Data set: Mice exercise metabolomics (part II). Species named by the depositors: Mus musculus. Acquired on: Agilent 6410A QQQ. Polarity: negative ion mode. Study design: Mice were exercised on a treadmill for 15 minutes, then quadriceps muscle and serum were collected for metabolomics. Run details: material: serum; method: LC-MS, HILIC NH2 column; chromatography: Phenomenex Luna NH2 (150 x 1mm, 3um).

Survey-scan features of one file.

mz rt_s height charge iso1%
195.906 1057 2.1e3 - -
176.896 1058 1.9e3 - -
196.905 1058 1.7e3 - -
274.883 1058 1.3e3 - -
235.181 1058 9.7e2 - -
219.848 1058 9.2e2 - -
176.899 1059 1.5e3 - -
273.883 1059 1.3e3 - -
421.012 1059 8.1e2 - -
352.859 1059 7.0e2 - -
350.862 1060 1.6e3 - -
442.000 1060 1.2e3 - -
150.044 1060 1.0e3 - -
192.912 1060 8.0e2 - -
747.089 1061 2.1e3 1 29
595.985 1061 1.4e3 - -
176.048 1061 1.2e3 - -
282.085 1061 7.5e2 - -
466.025 1062 1.1e3 - -
229.015 1062 1.1e3 - -
385.034 1062 1.1e3 - -
289.909 1065 9.2e2 - -
488.281 1065 8.5e2 - -
505.277 1066 7.4e2 - -
503.278 1067 1.5e3 - -
59.016 1067 8.8e2 - -
330.921 1068 1.5e3 - -
199.172 1068 7.1e2 - -
214.917 1070 1.5e3 - -
339.036 1070 7.0e2 - -
290.908 1071 1.0e3 - -
285.098 1071 7.0e2 - -
352.858 1071 6.7e2 - -
517.269 1071 6.5e2 - -
332.916 1072 8.5e2 - -
249.037 1073 1.8e3 - -
257.822 1073 1.2e3 - -
325.023 1073 1.2e3 - -
501.268 1073 9.2e2 - -
195.037 1073 6.7e2 - -
